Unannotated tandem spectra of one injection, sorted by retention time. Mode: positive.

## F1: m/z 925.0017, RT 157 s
high: 922.013 | mid: 923.019 | low: 922.182 789.985 677.995 565.963

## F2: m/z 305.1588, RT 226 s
high: 305.159 | low: 158.117 143.116 129.101

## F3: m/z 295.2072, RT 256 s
high: 295.206 | mid: 237.164 | low: 277.120 177.132 158.117 142.126 124.108 121.100 120.079 116.068 110.099 98.099

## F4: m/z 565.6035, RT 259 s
high: 565.604 | mid: 129.104 | low: 562.271 537.300 520.228 492.794 492.304 416.168 413.193 410.213 409.213 387.201 383.201 369.187 355.166 344.128 337.143 324.115 304.169 262.138 258.149 254.126 244.130 241.127 240.134 226.119 222.123 215.140 214.089 213.085 209.092 185.086 147.112 130.088 120.081 104.052

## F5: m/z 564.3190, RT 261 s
high: 129.103 | mid: 555.766 548.341 547.329 520.269 409.211 355.154 344.126 264.141 262.140 241.140 240.133 222.122 215.136 213.086 209.088 185.090 147.115 133.086 130.084 102.055 | low: 555.266 491.212 454.227 413.215 411.190 410.215 263.146 245.079 244.128 226.121 221.140 177.111 120.083 104.050

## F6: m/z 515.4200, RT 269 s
high: 515.422 269.090 | mid: 374.310 270.095 | low: 398.303 375.303 357.246 356.301 338.276 271.092 215.099 213.084 100.112

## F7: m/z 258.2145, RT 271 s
high: 258.214 | low: 249.209 157.101 100.111 98.096

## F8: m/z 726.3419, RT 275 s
high: 726.342 129.102 | mid: 544.207 294.184 | low: 724.344 723.844 665.369 658.287 657.294 545.216 543.256 516.206 498.205 447.154 415.164 405.211 373.170 355.158 345.132 344.128 337.155 265.117 259.154 258.147 244.131 243.135 240.135 237.122 230.111 226.119 213.087 209.088 201.096 166.090 120.080 102.055

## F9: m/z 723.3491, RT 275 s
high: 723.352 294.183 226.118 129.104 | mid: 657.302 544.205 415.166 355.161 295.184 258.147 244.131 240.132 237.122 213.084 | low: 721.346 720.347 658.283 585.238 536.286 516.209 484.234 464.224 447.156 423.211 397.136 364.181 355.193 345.134 344.126 277.151 265.116 238.124 198.120 166.092

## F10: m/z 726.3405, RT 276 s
high: 726.341 | mid: 544.210 294.182 244.128 240.134 226.117 129.102 | low: 724.367 723.853 723.327 718.394 717.814 657.287 595.798 585.247 545.203 536.305 526.196 447.151 423.226 415.166 355.163 345.131 344.136 314.167 295.182 267.143 258.142 243.137 241.138 213.087 209.089 201.086 198.123 130.107 120.079

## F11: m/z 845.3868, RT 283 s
high: 845.386 | mid: 491.177 346.126 267.135 | low: 843.872 843.623 843.376 818.347 817.360 816.391 788.401 763.853 763.359 670.307 616.301 609.255 608.249 509.183 481.194 464.168 328.116 315.127 300.129 282.113 268.138 265.117 249.127 245.077 237.126 235.145 231.105 226.152 217.084 166.086 159.093 120.080

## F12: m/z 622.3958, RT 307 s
high: 622.396 613.380 612.882 133.086 | mid: 614.384 613.885 177.113 124.082 102.065 | low: 616.353 615.866 615.351 614.893 605.368 604.864 604.361 353.216 318.209 317.706 316.690 309.187 295.695 265.163 221.136 207.121 199.135 175.095 155.096

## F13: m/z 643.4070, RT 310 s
high: 643.407 634.895 133.086 | mid: 635.394 333.064 177.113 102.067 | low: 636.399 635.897 626.878 626.379 613.382 353.225 339.717 335.061 334.066 309.194 266.169 265.167 230.161 221.138 175.097 168.103 155.099 146.092 134.087 131.071 124.081 117.092

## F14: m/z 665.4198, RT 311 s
high: 665.417 | mid: 657.409 656.907 133.086 | low: 659.385 658.884 658.411 657.908 648.892 648.391 449.787 371.229 355.050 309.186 295.687 283.171 282.183 243.146 238.165 221.140 177.112 155.097 146.092 131.071 124.080 117.090 102.069

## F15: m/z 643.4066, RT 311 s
high: 643.406 333.064 | mid: 635.396 634.897 133.085 | low: 636.400 635.900 626.886 590.873 383.735 335.061 334.065 309.186 295.695 265.166 221.141 177.111 155.099 146.091 131.068 124.079 102.069

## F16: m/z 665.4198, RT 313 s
high: 665.419 | mid: 657.405 656.904 177.113 155.097 133.085 124.081 | low: 658.414 657.906 648.392 635.388 397.252 287.178 265.168 243.153 221.140 175.096 166.088 164.103 146.091 134.090 131.073 102.066

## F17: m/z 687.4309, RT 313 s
high: 687.433 | mid: 679.415 678.917 133.086 | low: 680.419 679.916 326.212 221.135 219.119 199.129 177.111 168.107 164.107 155.098 146.100 131.069 124.077 102.068

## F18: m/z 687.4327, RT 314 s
high: 687.432 | mid: 678.922 133.085 | low: 679.914 679.416 485.300 265.162 239.151 221.139 199.122 178.113 177.112 168.108 155.099 146.090 134.090 124.080 113.056 102.067

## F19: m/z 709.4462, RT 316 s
high: 709.446 | mid: 700.935 177.113 133.085 | low: 707.386 701.940 701.440 353.214 221.141 178.125 175.098 161.116 155.097 146.097 134.090 124.079 117.091 113.063 102.067

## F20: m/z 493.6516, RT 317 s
high: 243.152 221.138 177.113 133.086 | mid: 488.314 487.975 482.971 482.300 397.242 309.192 295.691 265.165 199.125 155.100 134.088 124.081 102.067 | low: 489.307 476.954 468.295 459.279 353.221 300.191 287.177 285.848 274.174 232.131 230.155 190.121 175.097 146.094 131.070

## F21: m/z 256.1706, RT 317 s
high: 167.088 | mid: 168.090 165.071 152.063 | low: 166.078

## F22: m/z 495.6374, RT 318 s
high: 221.139 177.112 133.086 | mid: 488.311 487.979 482.298 309.193 295.688 270.839 265.164 243.152 199.124 155.100 102.068 | low: 488.975 485.295 483.291 482.964 476.965 397.239 354.226 353.217 317.708 305.864 300.190 287.175 271.171 244.154 232.128 188.106 134.090 124.081

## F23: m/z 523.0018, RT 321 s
high: 517.660 517.326 243.152 221.139 177.112 133.085 102.068 | mid: 519.319 518.330 517.991 512.657 512.319 511.984 397.245 353.212 314.864 296.192 265.166 230.148 199.126 155.098 146.093 124.081 | low: 523.002 519.651 518.978 505.977 503.312 317.704 309.188 295.687 287.175 274.179 252.163 190.123 134.088

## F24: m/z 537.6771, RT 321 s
high: 532.335 532.002 526.659 526.323 243.151 221.137 177.112 133.086 | mid: 537.677 533.001 532.671 526.996 317.700 314.864 309.188 295.691 270.840 265.163 199.124 155.098 124.081 102.067 | low: 533.646 527.983 527.662 527.326 344.218 335.215 305.863 300.193 296.191 175.092 168.107 146.095 111.072

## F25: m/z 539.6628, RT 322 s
high: 532.336 532.000 526.659 221.138 177.113 133.086 | mid: 538.011 537.676 532.667 526.991 526.325 335.214 329.874 300.190 295.693 287.172 270.839 265.164 243.152 199.126 155.098 124.081 102.067 | low: 533.002 364.905 314.866 309.192 306.202 274.177 271.169 252.164 230.151 178.116 146.095 142.089

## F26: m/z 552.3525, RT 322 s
high: 547.012 546.677 221.138 133.086 | mid: 552.351 547.347 541.667 541.333 540.999 295.688 265.165 243.153 199.123 177.112 155.101 124.080 102.068 | low: 548.664 548.327 547.677 542.003 517.334 362.229 353.214 344.219 318.209 317.703 309.190 300.187 270.841 219.124 178.117 146.095 134.088

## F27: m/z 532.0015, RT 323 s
high: 143.082 | mid: 518.172 359.135 160.042 133.086 | low: 526.986 519.168 397.243 353.215 344.230 302.114 285.850 265.161 256.167 243.151 222.143 221.145 199.124 177.114 155.100 144.085 115.050

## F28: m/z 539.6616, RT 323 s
high: 532.330 398.079 177.113 133.085 | mid: 538.009 537.678 533.017 532.675 531.999 526.994 526.661 526.322 399.080 295.692 265.166 243.152 239.041 221.139 199.127 182.025 165.062 155.100 143.082 102.067 | low: 527.320 520.169 359.140 353.217 339.709 285.849 274.185 240.041 146.093 144.082 131.068 124.080

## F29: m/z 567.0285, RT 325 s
high: 561.688 177.112 133.087 102.067 | mid: 567.027 562.019 561.353 556.340 555.680 265.163 243.149 221.139 199.126 155.099 124.080 | low: 563.671 563.338 562.998 562.360 556.010 353.222 349.896 329.878 314.870 309.185 295.689 287.176 274.179 270.842 175.095 168.109 146.093 134.090 117.092 111.074 106.065

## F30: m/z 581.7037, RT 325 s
high: 581.699 576.362 576.027 133.087 | mid: 577.030 576.696 571.022 570.686 570.355 335.212 265.165 243.154 221.139 199.124 177.113 155.100 146.094 124.081 102.067 | low: 577.678 577.365 541.341 397.246 353.220 350.225 349.892 320.874 315.199 305.863 296.193 295.691 291.191 168.104 131.070

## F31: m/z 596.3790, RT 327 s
high: 596.376 591.371 591.039 590.704 133.086 | mid: 591.702 585.360 585.026 221.138 177.111 155.098 146.095 124.079 102.069 | low: 593.365 592.684 586.034 585.694 576.365 488.305 393.925 361.743 335.214 318.201 317.708 310.196 309.190 305.870 295.691 265.161 252.167 243.151 238.169 199.127 168.104 134.090

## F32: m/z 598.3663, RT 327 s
high: 596.713 596.380 590.705 177.113 133.086 | mid: 591.702 591.371 591.036 585.364 221.139 155.099 124.081 102.066 | low: 598.366 585.692 585.028 579.344 379.241 353.214 335.212 317.703 314.867 309.193 305.862 300.192 296.192 295.697 283.174 265.161 252.165 199.130 175.095 168.104 146.094 144.075 131.072

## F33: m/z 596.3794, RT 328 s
high: 591.038 177.111 133.086 | mid: 596.380 591.371 590.702 335.215 221.139 155.099 146.094 124.080 102.068 | low: 592.692 592.359 591.706 585.701 585.354 585.025 493.807 361.734 349.893 317.704 314.858 305.865 295.693 291.190 287.179 274.176 265.160 243.152 204.007 199.127 178.115 142.091 131.070 111.071

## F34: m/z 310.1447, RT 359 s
high: 310.143 | mid: 148.112 | low: 149.116 117.070

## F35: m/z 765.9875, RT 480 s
high: 518.322 459.251 | mid: 519.326 460.250 104.107 | low: 763.497 762.984 520.330 515.816

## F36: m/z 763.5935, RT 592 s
high: 184.074 | mid: 761.586 760.582 759.573 185.077

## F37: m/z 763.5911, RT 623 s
high: 184.074 | mid: 760.578 759.572 | low: 761.585 186.076 185.077 125.000

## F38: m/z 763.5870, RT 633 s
high: 184.073 | mid: 760.575 | low: 761.578 759.569 186.078 185.076 125.001

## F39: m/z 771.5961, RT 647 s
high: 184.073 | mid: 769.581 768.582 767.574 185.080 | low: 627.519 186.078 146.981 98.980

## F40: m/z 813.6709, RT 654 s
high: 184.073 | mid: 810.592 | low: 811.590 809.586 758.564 628.541 627.541 341.301 186.077 185.075 146.977

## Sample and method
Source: Homo sapiens
Instrument: maXis
Clinical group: cystic fibrosis
Extract: ethyl acetate:methanol:water 2:2:1
Material: lung tissue
Study: Cystic Fibrosis Human lung tissue
Accession: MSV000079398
